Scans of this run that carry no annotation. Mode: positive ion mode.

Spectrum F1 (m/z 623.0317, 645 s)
623.0320|100%;
558.0166|30%;
540.0063|83%;
477.9892|37%;
475.9933|16%;
455.9871|20%;
415.9711|12%;
413.9767|12%;
393.9715|21%;
331.9521|13%

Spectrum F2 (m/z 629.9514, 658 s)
627.5476|12%;
487.3278|22%;
429.2795|23%;
371.2450|13%;
273.2013|14%;
233.1776|12%;
215.1644|42%;
175.1329|16%;
157.1212|100%;
117.0894|21%

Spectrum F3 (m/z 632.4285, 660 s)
632.4288|100%;
487.3262|2%;
429.2754|3%;
371.2433|4%;
353.2324|2%;
273.2069|2%;
215.1671|4%;
206.1382|3%;
157.1217|11%;
115.0765|4%

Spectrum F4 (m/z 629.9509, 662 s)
429.2812|27%;
411.2676|13%;
371.2470|28%;
353.2267|14%;
273.2059|18%;
233.1756|22%;
215.1646|38%;
177.1183|16%;
158.1275|15%;
157.1226|100%

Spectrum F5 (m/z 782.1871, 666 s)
782.1915|100%;
375.0849|23%;
361.0269|20%;
357.0771|31%;
355.0717|35%;
301.0633|25%;
300.0607|26%;
299.0646|25%;
286.0155|18%;
223.0625|28%

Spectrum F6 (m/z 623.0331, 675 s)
623.0345|100%;
558.0145|39%;
540.0073|94%;
477.9912|43%;
475.9980|19%;
455.9861|18%;
415.9680|14%;
413.9764|18%;
393.9712|22%;
331.9553|14%

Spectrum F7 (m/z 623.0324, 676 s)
623.0337|97%;
558.0188|29%;
541.0117|15%;
540.0068|100%;
477.9893|40%;
475.9915|19%;
455.9871|13%;
413.9834|15%;
393.9719|17%;
331.9537|12%

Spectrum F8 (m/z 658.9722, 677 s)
383.2544|12%;
295.1862|15%;
273.2080|13%;
255.1581|12%;
233.1700|14%;
215.1632|30%;
158.1246|13%;
157.1239|100%;
117.0895|15%;
101.0950|14%

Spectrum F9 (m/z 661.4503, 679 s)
661.4518|100%;
659.5076|3%;
487.3210|2%;
371.2412|2%;
353.2321|3%;
273.2102|2%;
233.1786|3%;
215.1610|7%;
157.1221|12%;
115.0748|3%

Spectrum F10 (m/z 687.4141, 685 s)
687.4100|100%;
685.4271|18%;
516.3843|6%;
355.0808|9%

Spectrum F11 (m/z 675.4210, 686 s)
675.4219|100%;
673.5327|6%;
673.4808|6%;
673.3515|6%;
673.1998|6%;
424.1713|6%;
419.3050|5%;
171.1238|5%;
119.0880|5%;
118.0859|5%

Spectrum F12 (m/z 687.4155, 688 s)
687.4142|100%;
685.4371|12%;
645.3506|4%;
331.1385|3%;
312.3355|3%;
255.1196|3%;
253.0305|4%;
223.0725|3%;
176.0684|4%;
123.0422|3%

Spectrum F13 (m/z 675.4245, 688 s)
675.4255|100%;
529.3292|4%;
369.2846|4%;
218.0361|4%;
181.0791|4%

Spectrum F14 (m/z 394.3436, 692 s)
394.3444|100%;
350.1982|7%;
349.2122|14%;
336.2274|10%;
323.2703|8%;
322.2469|10%;
309.1885|7%;
291.1605|8%;
134.0915|10%;
121.0888|10%

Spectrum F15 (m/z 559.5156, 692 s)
559.5162|100%;
557.4207|4%;
373.1694|3%;
338.0654|3%;
221.1114|3%

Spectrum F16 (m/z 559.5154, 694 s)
559.5180|100%;
430.3040|4%;
405.2763|4%;
373.2655|4%;
360.1870|4%;
331.1352|4%;
263.1391|4%;
219.0958|4%;
144.9834|4%;
120.0441|4%

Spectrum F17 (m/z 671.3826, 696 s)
671.3833|100%;
596.2514|7%;
571.3555|5%;
419.1816|6%;
365.2278|6%;
312.2984|8%;
308.2221|6%;
248.0827|6%;
177.0890|6%;
176.1226|5%

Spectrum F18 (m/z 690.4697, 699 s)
690.4687|100%;
545.3596|5%;
429.2885|5%;
353.2334|6%;
273.2124|6%;
235.1589|5%;
233.1818|10%;
215.1661|7%;
157.1215|20%;
115.0758|6%

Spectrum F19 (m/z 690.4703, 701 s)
690.4704|100%;
688.4960|7%;
687.4849|7%;
619.5406|4%;
487.3181|5%;
371.2365|8%;
215.1668|10%;
206.1440|5%;
158.1266|4%;
157.1234|29%

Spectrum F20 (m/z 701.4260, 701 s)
701.4310|100%;
699.4144|58%;
699.3460|4%;
372.1609|3%;
371.1472|4%;
316.1804|3%;
193.1220|3%;
128.1062|3%;
123.1183|4%;
114.0898|4%

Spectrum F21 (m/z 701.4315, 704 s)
701.4285|100%;
699.5601|5%;
699.4039|20%;
552.3250|5%;
489.3919|6%;
359.1343|6%;
311.1035|5%;
251.1296|5%;
158.9614|5%;
135.1254|6%

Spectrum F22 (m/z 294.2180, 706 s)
294.2168|27%;
250.1621|9%;
249.1586|100%;
247.1424|27%;
221.1634|24%;
179.1172|8%;
165.1075|8%;
162.0918|12%;
137.0700|9%;
125.0710|24%

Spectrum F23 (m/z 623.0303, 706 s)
623.0339|100%;
559.0218|15%;
558.0123|30%;
540.0074|94%;
477.9895|37%;
475.9867|15%;
455.9848|15%;
393.9693|21%;
351.9568|12%;
331.9534|18%

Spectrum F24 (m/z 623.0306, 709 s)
623.0349|61%;
558.0105|20%;
540.0089|100%;
477.9909|25%;
475.9988|26%;
455.9913|13%;
415.9821|10%;
413.9776|10%;
393.9722|12%;
351.9597|11%

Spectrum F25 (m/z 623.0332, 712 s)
623.0341|100%;
558.0165|36%;
541.0068|20%;
540.0034|80%;
477.9907|35%;
475.9931|29%;
415.9690|15%;
393.9793|17%;
331.9568|25%;
289.9404|20%

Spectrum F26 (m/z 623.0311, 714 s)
623.0308|100%;
558.0149|39%;
541.0072|17%;
540.0051|81%;
477.9910|45%;
475.9948|40%;
455.9912|16%;
415.9760|15%;
393.9698|41%;
331.9553|18%

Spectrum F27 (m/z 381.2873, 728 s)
381.2851|100%;
336.2296|39%;
292.1737|16%;
291.1691|59%;
279.1696|15%;
236.1272|22%;
234.1140|26%;
225.1577|18%;
178.0828|21%;
112.0770|16%

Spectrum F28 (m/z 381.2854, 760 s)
381.2879|82%;
336.2270|88%;
291.1696|100%;
280.1754|13%;
279.1728|24%;
263.1752|14%;
236.1245|21%;
234.1111|51%;
206.1178|18%;
126.0902|38%

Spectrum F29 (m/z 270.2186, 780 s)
270.2181|12%;
230.1416|8%;
226.1483|34%;
225.1612|100%;
224.1290|9%;
207.1505|15%;
169.0841|17%;
168.1034|34%;
167.1201|18%;
140.1064|11%

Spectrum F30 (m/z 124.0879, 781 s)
124.0873|100%;
121.0866|5%;
108.0723|5%;
107.0623|24%;
105.0461|5%

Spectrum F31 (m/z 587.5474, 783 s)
587.5486|100%;
558.0114|2%;
371.0747|2%;
293.0522|2%;
279.1087|2%;
267.0922|2%;
241.9986|2%;
162.0487|2%

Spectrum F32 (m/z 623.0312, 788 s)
623.0318|98%;
558.0142|32%;
541.0086|12%;
540.0062|100%;
477.9895|45%;
475.9950|19%;
455.9868|19%;
413.9766|11%;
393.9727|18%;
331.9531|14%

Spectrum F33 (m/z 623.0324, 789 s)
623.0311|100%;
558.0167|31%;
540.0065|87%;
477.9896|40%;
475.9921|21%;
455.9848|18%;
415.9718|15%;
413.9757|14%;
393.9720|23%;
331.9521|10%

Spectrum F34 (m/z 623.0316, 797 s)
623.0318|90%;
558.0167|32%;
541.0075|13%;
540.0063|100%;
477.9887|39%;
475.9937|21%;
455.9866|19%;
415.9721|14%;
413.9772|15%;
393.9704|24%

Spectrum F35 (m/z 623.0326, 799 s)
623.0318|95%;
558.0168|36%;
540.0062|100%;
477.9893|39%;
475.9944|25%;
455.9884|22%;
415.9719|15%;
413.9756|17%;
393.9704|21%;
331.9534|12%

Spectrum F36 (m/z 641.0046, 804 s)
641.0118|68%;
622.0233|100%;
611.7596|35%;
603.0259|58%;
602.0248|95%;
517.9949|36%;
416.8428|30%;
343.1676|30%;
271.1019|29%;
191.9653|35%

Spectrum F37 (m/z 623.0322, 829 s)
623.0314|96%;
558.0171|33%;
541.0110|12%;
540.0052|100%;
477.9889|36%;
475.9930|20%;
455.9859|19%;
415.9726|15%;
413.9766|15%;
393.9707|23%

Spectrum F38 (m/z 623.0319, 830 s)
623.0330|100%;
558.0179|31%;
540.0069|99%;
477.9902|38%;
475.9951|22%;
455.9875|16%;
415.9738|13%;
413.9770|15%;
393.9716|19%;
331.9554|12%

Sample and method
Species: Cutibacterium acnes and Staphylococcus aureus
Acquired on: maXis
Preparation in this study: XAD16 resin extracted with methanol, freeze-dried and resuspended; UPLC (Kinetex C18 50x2.1 mm) with maXis Q-TOF, ESI positive, MS/MS.
Study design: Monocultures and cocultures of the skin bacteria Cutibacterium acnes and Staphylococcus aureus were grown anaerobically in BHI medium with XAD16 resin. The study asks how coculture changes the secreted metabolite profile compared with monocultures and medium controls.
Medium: BHI with XAD16
Strain: KPA171202 and JE2
Treatment: coculture
Method: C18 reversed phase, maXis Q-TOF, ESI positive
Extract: methanol-water (4:1)
Material: culture XAD16 extract
Setting: anaerobic
Dataset: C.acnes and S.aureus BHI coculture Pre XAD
